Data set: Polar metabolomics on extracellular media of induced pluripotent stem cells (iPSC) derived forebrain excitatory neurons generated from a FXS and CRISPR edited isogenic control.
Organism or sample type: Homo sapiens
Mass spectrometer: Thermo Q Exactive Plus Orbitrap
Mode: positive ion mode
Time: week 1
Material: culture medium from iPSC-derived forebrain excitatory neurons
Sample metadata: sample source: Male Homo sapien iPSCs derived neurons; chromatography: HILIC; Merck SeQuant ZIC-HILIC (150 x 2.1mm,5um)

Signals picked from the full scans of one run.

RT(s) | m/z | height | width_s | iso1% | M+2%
258 | 89.108 | 6.3e4 | 88 | - | -
258 | 160.076 | 5.5e4 | 15 | - | -
258 | 140.107 | 5.2e4 | 83 | - | -
258 | 105.111 | 5.0e4 | 39 | - | -
258 | 123.081 | 4.8e4 | 42 | - | -
258 | 179.081 | 4.7e4 | 19 | - | -
258 | 202.922 | 3.8e4 | 23 | - | -
258 | 133.097 | 3.7e4 | 26 | - | -
258 | 182.118 | 3.6e4 | 26 | - | -
259 | 101.060 | 3.7e4 | 9 | - | -
261 | 197.129 | 6.0e4 | 45 | - | -
261 | 306.072 | 5.9e4 | 15 | - | -
261 | 208.170 | 3.8e4 | 15 | - | -
261 | 144.138 | 3.7e4 | 16 | - | -
262 | 150.077 | 2.3e5 | 126 | - | -
262 | 455.185 | 1.6e5 | 20 | - | -
262 | 103.087 | 8.1e4 | 139 | - | -
262 | 140.038 | 7.8e4 | 22 | - | -
262 | 163.075 | 3.6e4 | 20 | - | -
262 | 158.040 | 3.3e4 | 10 | - | -
263 | 277.199 | 2.2e5 | 163 | - | -
263 | 98.060 | 1.7e5 | 209 | - | -
263 | 267.173 | 1.5e5 | 17 | - | -
263 | 260.071 | 1.0e5 | 20 | - | -
263 | 433.203 | 5.7e4 | 20 | - | -
263 | 88.051 | 4.3e4 | 12 | - | -
263 | 141.085 | 4.3e4 | 29 | - | -
265 | 266.080 | 1.2e5 | 20 | - | -
265 | 200.103 | 1.2e5 | 17 | - | -
265 | 194.104 | 4.7e4 | 26 | - | -
266 | 188.093 | 9.5e4 | 136 | - | -
266 | 74.099 | 4.2e4 | 9 | - | -
266 | 134.027 | 4.0e4 | 13 | - | -
266 | 83.086 | 3.5e4 | 10 | - | -
268 | 158.096 | 3.2e5 | 199 | - | -
268 | 163.098 | 3.0e5 | 146 | - | -
268 | 258.133 | 1.3e5 | 26 | - | -
268 | 110.060 | 1.3e5 | 146 | - | -
268 | 99.075 | 9.5e4 | 113 | - | -
268 | 210.112 | 7.4e4 | 88 | - | -
268 | 98.097 | 6.7e4 | 77 | - | -
268 | 71.061 | 5.9e4 | 88 | - | -
268 | 112.095 | 5.2e4 | 16 | - | -
268 | 187.144 | 5.0e4 | 35 | - | -
268 | 212.105 | 4.9e4 | 26 | - | -
268 | 225.123 | 4.7e4 | 31 | - | -
268 | 174.149 | 4.7e4 | 20 | - | -
268 | 171.138 | 4.5e4 | 45 | - | -
268 | 206.154 | 4.4e4 | 84 | - | -
268 | 251.070 | 4.3e4 | 16 | - | -
268 | 456.189 | 4.1e4 | 12 | - | -
268 | 388.342 | 4.1e4 | 38 | - | -
268 | 141.139 | 3.7e4 | 25 | - | -
269 | 222.085 | 3.4e5 | 16 | - | -
269 | 138.066 | 2.7e5 | 147 | - | -
269 | 183.076 | 2.0e5 | 17 | - | -
269 | 281.106 | 8.4e4 | 25 | - | -
269 | 156.981 | 6.1e4 | 96 | - | -
269 | 187.098 | 5.7e4 | 42 | - | -
269 | 173.128 | 5.2e4 | 57 | - | -
271 | 147.113 | 3.6e5 | 12 | - | -
271 | 220.133 | 1.4e5 | 160 | - | -
271 | 155.081 | 1.1e5 | 57 | - | -
271 | 158.081 | 9.6e4 | 57 | - | -
271 | 112.040 | 5.3e4 | 97 | - | -
271 | 318.077 | 3.7e4 | 16 | - | -
272 | 265.112 | 9.6e4 | 36 | - | -
272 | 75.056 | 7.5e4 | 145 | - | -
272 | 221.092 | 6.2e4 | 17 | - | -
272 | 134.118 | 5.8e4 | 36 | - | -
272 | 144.077 | 4.6e4 | 75 | - | -
272 | 215.158 | 4.1e4 | 13 | - | -
272 | 199.108 | 4.1e4 | 32 | - | -
274 | 122.071 | 4.1e5 | 146 | - | -
274 | 154.086 | 1.3e5 | 38 | - | -
274 | 209.103 | 1.0e5 | 33 | - | -
274 | 117.074 | 8.6e4 | 35 | - | -
274 | 141.077 | 7.9e4 | 136 | - | -
274 | 139.988 | 7.6e4 | 96 | - | -
274 | 96.056 | 7.5e4 | 44 | - | -
274 | 111.067 | 7.1e4 | 137 | - | -
274 | 207.124 | 5.6e4 | 49 | - | -
274 | 139.061 | 4.7e4 | 10 | - | -
274 | 156.138 | 3.6e4 | 12 | - | -
274 | 101.116 | 3.4e4 | 7 | - | -
275 | 75.100 | 2.9e5 | 206 | - | -
275 | 149.082 | 2.8e5 | 152 | - | -
275 | 194.067 | 1.2e5 | 26 | - | -
275 | 117.066 | 8.3e4 | 145 | - | -
275 | 113.082 | 7.6e4 | 143 | - | -
275 | 112.076 | 6.1e4 | 57 | - | -
275 | 184.181 | 5.3e4 | 12 | - | -
275 | 243.103 | 5.2e4 | 16 | - | -
275 | 227.103 | 4.3e4 | 51 | - | -
275 | 163.133 | 3.6e4 | 9 | - | -
277 | 99.056 | 4.1e5 | 153 | - | -
277 | 127.050 | 1.4e5 | 129 | - | -
277 | 184.097 | 1.2e5 | 25 | - | -
277 | 115.123 | 1.2e5 | 61 | - | -
277 | 160.097 | 6.8e4 | 54 | - | -
277 | 264.082 | 6.0e4 | 13 | - | -
277 | 186.944 | 4.4e4 | 16 | - | -
277 | 196.133 | 3.8e4 | 9 | - | -
278 | 164.067 | 1.0e5 | 51 | - | -
278 | 182.092 | 1.0e5 | 101 | - | -
278 | 202.922 | 3.4e4 | 6 | - | -
279 | 97.992 | 1.4e5 | 65 | - | -
279 | 296.051 | 3.9e4 | 7 | - | -
281 | 310.128 | 1.1e5 | 26 | - | -
281 | 162.112 | 8.2e4 | 52 | - | -
281 | 90.055 | 7.0e4 | 25 | - | -
281 | 141.051 | 6.0e4 | 93 | - | -
281 | 82.066 | 4.9e4 | 36 | - | -
282 | 143.154 | 2.7e5 | 30 | - | -
282 | 144.102 | 1.8e5 | 149 | - | -
282 | 192.077 | 5.4e4 | 106 | - | -
282 | 168.150 | 5.3e4 | 42 | - | -
284 | 146.980 | 3.8e5 | 7 | - | -
284 | 210.134 | 3.2e5 | 17 | - | -
284 | 146.118 | 3.0e5 | 23 | - | -
284 | 156.991 | 2.1e5 | 41 | - | -
284 | 143.118 | 1.5e5 | 100 | - | -
284 | 153.102 | 1.1e5 | 133 | - | -
284 | 148.097 | 1.1e5 | 36 | - | -
284 | 158.986 | 1.0e5 | 4 | - | -
284 | 185.128 | 9.5e4 | 22 | - | -
284 | 191.085 | 9.3e4 | 4 | - | -
284 | 213.160 | 8.8e4 | 58 | - | -
284 | 157.989 | 8.0e4 | 25 | - | -
284 | 176.107 | 4.2e4 | 32 | - | -
285 | 126.066 | 4.1e5 | 104 | - | -
285 | 86.061 | 2.6e5 | 166 | - | -
285 | 137.046 | 1.9e5 | 14 | - | -
285 | 118.082 | 1.3e5 | 84 | - | -
285 | 116.107 | 1.2e5 | 78 | - | -
285 | 250.043 | 1.1e5 | 9 | - | -
285 | 228.123 | 8.4e4 | 16 | - | -
285 | 132.066 | 6.7e4 | 28 | - | -
285 | 102.055 | 4.4e4 | 55 | - | -
285 | 144.138 | 3.7e4 | 12 | - | -
287 | 130.086 | 2.6e5 | 159 | - | -
287 | 218.139 | 2.5e5 | 22 | - | -
287 | 237.091 | 2.3e5 | 16 | - | -
287 | 179.093 | 2.0e5 | 104 | - | -
287 | 141.066 | 2.0e5 | 106 | - | -
287 | 181.108 | 1.9e5 | 36 | - | -
287 | 129.066 | 1.6e5 | 109 | - | -
287 | 126.055 | 1.3e5 | 97 | - | -
287 | 126.103 | 1.2e5 | 7 | - | -
287 | 115.050 | 1.0e5 | 116 | - | -
287 | 135.067 | 1.0e5 | 57 | - | -
287 | 153.077 | 9.6e4 | 103 | - | -
287 | 205.108 | 8.9e4 | 62 | - | -
287 | 180.077 | 7.1e4 | 86 | - | -
287 | 169.142 | 5.4e4 | 12 | - | -
287 | 158.040 | 5.1e4 | 6 | - | -
288 | 267.077 | 1.2e5 | 17 | - | -
288 | 228.232 | 1.2e5 | 153 | - | -
288 | 227.085 | 1.2e5 | 17 | - | -
288 | 118.091 | 1.2e5 | 106 | - | -
288 | 146.081 | 9.4e4 | 62 | - | -
288 | 275.075 | 7.7e4 | 12 | - | -
288 | 213.123 | 7.4e4 | 83 | - | -
288 | 129.139 | 6.3e4 | 70 | - | -
290 | 180.102 | 1.2e5 | 65 | - | -
290 | 154.061 | 7.7e4 | 13 | - | -
290 | 183.088 | 7.0e4 | 111 | - | -
290 | 100.040 | 6.5e4 | 36 | - | -
291 | 252.049 | 2.0e5 | 40 | - | -
291 | 209.095 | 1.8e5 | 11 | - | -
291 | 189.123 | 7.8e4 | 16 | - | -
292 | 218.102 | 2.1e5 | 59 | - | -
292 | 404.218 | 1.9e5 | 27 | - | -
292 | 345.087 | 1.1e5 | 19 | - | -
294 | 193.095 | 3.0e5 | 29 | - | -
294 | 421.137 | 2.3e5 | 34 | - | -
294 | 166.071 | 1.9e5 | 20 | - | -
294 | 440.094 | 1.6e5 | 11 | - | -
294 | 94.066 | 1.5e5 | 39 | - | -
295 | 540.195 | 2.1e5 | 14 | - | -
295 | 169.094 | 2.0e5 | 14 | - | -
295 | 584.171 | 1.7e5 | 19 | - | -
295 | 245.060 | 1.4e5 | 20 | - | -
295 | 130.098 | 1.3e5 | 26 | - | -
297 | 156.077 | 3.8e5 | 62 | - | -
297 | 257.147 | 2.0e5 | 29 | - | -
297 | 195.121 | 1.9e5 | 81 | - | -
297 | 220.040 | 1.8e5 | 72 | - | -
297 | 165.077 | 1.8e5 | 23 | - | -
297 | 562.177 | 1.7e5 | 16 | - | -
297 | 213.094 | 1.7e5 | 30 | - | -
297 | 79.055 | 1.5e5 | 13 | - | -
298 | 397.111 | 4.1e5 | 20 | - | -
298 | 534.190 | 2.3e5 | 19 | - | -
298 | 154.053 | 2.2e5 | 55 | - | -
298 | 325.191 | 2.2e5 | 19 | - | -
298 | 109.075 | 1.9e5 | 17 | - | -
298 | 232.040 | 1.6e5 | 56 | - | -
298 | 304.059 | 1.4e5 | 16 | - | -
298 | 383.217 | 1.3e5 | 45 | - | -
